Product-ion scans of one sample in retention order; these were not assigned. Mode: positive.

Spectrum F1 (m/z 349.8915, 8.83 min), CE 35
90.976	100
217.082	16

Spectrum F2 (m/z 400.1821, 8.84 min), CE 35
70.065	64
123.511	28
129.258	22
146.792	25
173.465	100
252.718	30
273.308	24
309.397	24

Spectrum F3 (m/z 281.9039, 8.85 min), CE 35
58.957	26
64.004	25
77.971	27
90.976	100
108.072	26
133.863	28
238.237	29
246.268	27

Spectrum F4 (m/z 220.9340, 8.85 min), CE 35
63.524	33
65.820	36
76.885	32
85.444	33
90.976	100
147.338	50
147.346	52
147.357	62
147.365	53
147.384	33
171.036	32
173.457	45
173.464	63

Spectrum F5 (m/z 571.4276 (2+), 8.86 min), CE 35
122.861	44
133.085	86
147.150	44
147.350	85
147.361	81
147.380	47
168.450	47
173.460	100
176.374	44
177.112	49
192.055	43
380.694	54
435.554	59
488.787	57
548.164	50
645.841	56
684.113	57
892.326	64

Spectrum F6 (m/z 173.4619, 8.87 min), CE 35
54.642	45
63.615	42
64.577	47
66.397	45
67.944	51
70.727	42
72.036	41
81.090	46
97.294	48
125.361	44
141.243	46
147.342	78
147.351	100
147.362	81
147.371	75
147.381	55
153.353	47
173.458	72

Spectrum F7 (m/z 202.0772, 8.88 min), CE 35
52.763	3
52.863	3
54.425	3
57.091	3
60.477	3
78.259	3
80.349	3
81.924	3
92.624	3
158.571	3
172.356	3
173.463	19
202.077	100

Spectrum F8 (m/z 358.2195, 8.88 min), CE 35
68.062	20
105.141	22
115.086	35
124.841	22
265.999	25
358.219	100

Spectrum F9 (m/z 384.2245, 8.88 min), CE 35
117.091	65
171.076	100
220.162	64
226.167	69
287.802	71
301.695	64
307.280	67
316.123	80

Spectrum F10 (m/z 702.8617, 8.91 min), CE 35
90.976	41
158.963	43
226.951	100
294.938	7
362.925	42
430.912	21

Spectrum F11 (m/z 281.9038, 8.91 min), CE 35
90.976	11
150.077	100

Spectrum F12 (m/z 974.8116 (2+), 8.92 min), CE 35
158.963	25
173.457	7
226.951	100
294.938	5
362.926	38
430.913	44
498.900	21
566.886	26
634.873	14
702.861	10
770.847	5

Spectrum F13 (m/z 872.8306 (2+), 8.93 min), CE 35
158.963	22
173.464	6
226.951	100
294.939	6
362.926	41
430.913	49
498.901	16
566.888	19
634.875	15
702.863	18
770.850	16
838.835	15
906.825	11
974.812	5

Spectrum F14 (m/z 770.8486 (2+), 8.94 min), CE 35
158.963	27
226.951	100
294.938	5
362.926	41
430.913	46
498.900	12
566.886	6

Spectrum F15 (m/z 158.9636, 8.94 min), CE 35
90.976	100

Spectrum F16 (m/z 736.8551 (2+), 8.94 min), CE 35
147.361	4
147.370	4
158.964	27
173.458	5
226.951	100
362.926	33
430.913	39
498.901	16
566.887	19
634.875	8
702.861	11
770.850	7

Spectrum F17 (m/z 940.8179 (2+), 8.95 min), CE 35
158.963	23
226.951	100
294.938	4
362.925	41
430.913	46
498.899	13
566.886	17
634.872	13
702.860	19
770.846	14
838.833	12
906.818	12
974.805	6
1042.794	5

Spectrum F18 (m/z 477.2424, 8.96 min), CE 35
79.056	2
86.066	2
89.059	3
187.078	2
277.125	6
319.172	4
321.153	3
334.147	6
376.195	32
378.175	3
433.216	16
467.996	2
477.242	100

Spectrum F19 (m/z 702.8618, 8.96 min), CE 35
90.977	33
158.965	37
226.952	100
294.940	8
362.928	41
430.916	21

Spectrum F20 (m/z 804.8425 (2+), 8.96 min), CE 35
158.964	27
173.462	24
226.951	100
294.938	5
362.926	39
430.913	44
498.900	16
566.886	17
634.873	12
702.861	15
770.847	12
838.834	4

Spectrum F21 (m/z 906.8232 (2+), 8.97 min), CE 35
158.963	23
226.951	100
294.938	5
362.925	40
430.913	45
431.916	5
498.900	22
566.886	18
634.873	9
702.859	6
770.847	4

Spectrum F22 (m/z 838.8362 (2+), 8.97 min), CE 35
158.963	26
226.951	100
294.938	6
362.926	35
430.913	57
498.900	20
566.887	17
634.874	8
702.862	4

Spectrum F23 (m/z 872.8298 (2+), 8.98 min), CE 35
158.963	24
173.458	16
173.467	5
226.951	100
294.938	8
362.925	35
430.912	40
498.899	16
566.886	17
634.873	14
702.860	17
770.848	13
838.833	12
906.818	8
974.808	4

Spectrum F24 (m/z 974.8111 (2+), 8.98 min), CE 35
158.963	21
226.951	100
294.938	7
362.925	38
430.913	55
498.900	22
566.886	31
634.873	19
702.861	10
770.847	6
838.834	5

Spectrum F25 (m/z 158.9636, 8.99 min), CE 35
90.976	100

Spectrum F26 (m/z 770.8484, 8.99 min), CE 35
90.976	20
158.963	36
226.951	100
294.938	7
362.925	46
430.912	37
498.900	5

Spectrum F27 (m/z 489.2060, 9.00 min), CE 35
80.947	17
83.079	6
90.976	12
131.090	7
139.821	7
154.808	5
158.104	6
158.964	7
177.126	6
216.922	20
226.951	14
254.030	7
319.173	9
333.152	13
347.132	11
390.174	9
396.174	8
489.206	100

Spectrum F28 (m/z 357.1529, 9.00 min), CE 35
62.984	9
75.943	10
90.976	11
144.998	9
192.128	10
293.158	17
296.294	15
297.296	10
325.710	11
357.153	100

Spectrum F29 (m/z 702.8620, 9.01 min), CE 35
90.976	36
158.963	39
226.951	100
294.938	8
362.925	40
430.912	21

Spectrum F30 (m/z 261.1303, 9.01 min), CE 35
62.856	8
64.564	8
70.299	8
107.236	8
111.315	9
137.229	8
140.941	8
158.753	8
173.458	22
179.797	9
185.536	9
192.274	10
236.343	8
241.398	11
261.130	100

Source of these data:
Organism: Homo sapiens
Mass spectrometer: Obitrap ID-X Tribrid
Study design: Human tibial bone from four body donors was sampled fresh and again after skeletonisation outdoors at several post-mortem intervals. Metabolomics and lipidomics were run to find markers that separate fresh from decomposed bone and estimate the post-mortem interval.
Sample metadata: time: 2-10 days (fresh, pre-placement); material: tibial bone; clinical group: deceased body donor; decomposition stage: Fresh; method: HILIC, positive ESI, metabolomics
Project: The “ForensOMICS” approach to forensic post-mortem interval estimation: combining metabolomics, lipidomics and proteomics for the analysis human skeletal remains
